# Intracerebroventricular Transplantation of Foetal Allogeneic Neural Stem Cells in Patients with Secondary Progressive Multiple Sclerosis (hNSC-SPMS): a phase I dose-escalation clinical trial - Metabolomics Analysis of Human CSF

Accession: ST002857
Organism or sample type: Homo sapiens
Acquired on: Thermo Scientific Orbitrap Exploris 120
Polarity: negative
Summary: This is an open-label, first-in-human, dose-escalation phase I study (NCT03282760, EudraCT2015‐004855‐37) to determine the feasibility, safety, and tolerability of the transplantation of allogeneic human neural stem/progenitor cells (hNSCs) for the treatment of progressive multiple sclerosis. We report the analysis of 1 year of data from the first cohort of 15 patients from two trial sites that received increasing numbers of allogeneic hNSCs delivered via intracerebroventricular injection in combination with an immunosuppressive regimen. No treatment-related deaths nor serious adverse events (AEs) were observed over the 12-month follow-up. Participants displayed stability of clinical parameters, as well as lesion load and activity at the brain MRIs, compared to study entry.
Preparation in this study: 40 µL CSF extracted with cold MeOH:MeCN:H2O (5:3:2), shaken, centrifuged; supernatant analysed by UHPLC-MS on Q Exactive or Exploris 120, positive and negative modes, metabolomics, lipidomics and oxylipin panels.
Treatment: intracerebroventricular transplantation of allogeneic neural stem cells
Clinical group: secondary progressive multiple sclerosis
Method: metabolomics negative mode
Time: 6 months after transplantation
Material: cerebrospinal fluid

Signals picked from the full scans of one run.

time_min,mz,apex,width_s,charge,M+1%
2.33,515.4503,3.3e5,1,-,-
2.33,706.0975,3.2e5,3,-,-
2.33,186.1581,1.8e5,1,-,-
2.33,525.2014,1.7e5,7,-,-
2.33,115.0037,1.2e5,6,-,-
2.33,401.1407,1.1e5,5,-,-
2.33,366.1682,9.5e4,2,-,-
2.33,393.2960,7.9e4,4,-,-
2.33,781.0932,6.1e4,2,-,-
2.34,333.2284,6.8e5,1,-,-
2.34,509.0644,6.8e5,1,-,-
2.34,944.1850,2.7e5,4,-,-
2.34,355.2490,1.5e5,2,-,-
2.34,957.1533,9.5e4,3,-,-
2.34,471.2637,8.8e4,4,-,-
2.34,970.2022,7.3e4,2,-,-
2.34,551.3625,6.9e4,3,-,-
2.34,485.0200,9.0e5,1,1,42
2.34,507.0308,7.0e5,1,-,-
2.34,413.0154,6.7e5,1,-,-
2.34,277.1843,1.3e5,5,-,-
2.34,313.0422,1.3e5,1,-,-
2.34,358.0134,1.2e5,2,-,-
2.34,160.9374,1.0e5,3,-,-
2.34,214.8593,9.7e4,3,-,-
2.34,659.0271,9.2e4,2,-,-
2.34,71.0139,8.0e4,4,-,-
2.34,261.9847,7.7e4,4,-,-
2.34,157.0871,5.8e4,3,-,-
2.35,449.0977,1.1e6,1,1,34
2.35,436.0410,5.2e5,1,1,23
2.35,377.0389,4.2e5,1,-,-
2.35,437.1277,3.8e5,1,-,-
2.35,282.9952,3.0e5,1,-,-
2.35,679.2495,1.8e5,1,-,-
2.35,117.9327,1.2e5,3,-,-
2.35,435.0093,1.1e5,2,-,-
2.35,463.0766,1.0e5,1,-,-
2.35,653.0879,9.0e4,2,1,67
2.35,418.3255,8.8e4,3,-,-
2.35,345.1679,8.2e4,2,-,-
2.35,379.2443,6.3e4,3,-,-
2.35,68.9958,4.0e5,9,-,-
2.35,441.0655,2.6e5,1,-,-
2.35,391.1253,1.4e5,3,-,-
2.35,806.1034,1.2e5,2,-,-
2.35,237.0441,1.2e5,1,-,-
2.35,525.0412,1.0e5,2,-,-
2.35,159.9425,9.4e4,4,-,-
2.35,313.1645,7.9e4,2,-,-
2.35,907.2077,6.8e4,2,-,-
2.35,367.2692,6.7e4,3,-,-
2.35,269.2487,6.3e4,2,-,-
2.35,958.1501,5.9e4,2,-,-
2.36,515.4502,6.1e5,1,-,-
2.36,389.0402,5.6e5,1,-,-
2.36,515.0670,4.8e5,1,-,-
2.36,136.8632,3.6e5,6,-,-
2.36,342.1779,2.4e5,5,-,-
2.36,517.0640,1.7e5,2,-,-
2.36,789.1440,1.5e5,2,1,51
2.36,804.1609,1.3e5,2,1,67
2.36,443.1415,1.1e5,1,-,-
2.36,317.0008,8.9e4,2,-,-
2.36,507.0488,8.9e4,1,-,-
2.36,819.1569,8.0e4,4,-,-
2.36,806.1348,4.3e5,2,1,66
2.36,491.3593,2.2e5,1,-,-
2.36,327.0942,1.6e5,1,-,-
2.36,116.9724,9.7e4,3,-,-
2.36,147.9465,8.0e4,4,-,-
2.36,277.0333,6.6e4,1,-,-
2.36,823.1146,6.1e4,1,-,-
2.37,523.0621,1.1e6,1,1,34
2.37,561.0357,1.9e5,1,-,-
2.37,143.0350,7.5e4,2,-,-
2.37,669.1748,2.2e5,4,-,-
2.37,803.1601,1.7e5,2,-,-
2.37,560.0391,1.6e5,2,-,-
2.37,586.0579,1.4e5,1,-,-
2.37,493.0332,1.3e5,1,-,-
2.37,881.0823,7.6e4,4,-,-
2.37,583.0289,5.9e4,1,-,-
2.37,134.8947,1.0e6,3,-,-
2.37,519.1037,7.9e5,3,-,-
2.37,599.0603,6.6e5,1,-,-
2.37,635.0372,6.2e5,1,-,-
2.37,645.1303,5.7e5,4,-,-
2.37,511.3585,5.3e5,6,-,-
2.37,637.0338,3.9e5,1,-,-
2.37,647.1273,3.6e5,3,-,-
2.37,521.1004,2.4e5,3,-,-
2.37,601.0576,1.8e5,1,-,-
2.37,445.1128,1.6e5,1,-,-
2.37,818.1590,9.7e4,2,-,-
2.37,199.1703,8.7e4,2,-,-
2.37,673.1500,8.1e4,1,-,-
2.38,433.3169,1.3e6,2,1,33
2.38,409.2726,1.0e6,1,-,-
2.38,419.3015,3.0e5,4,-,-
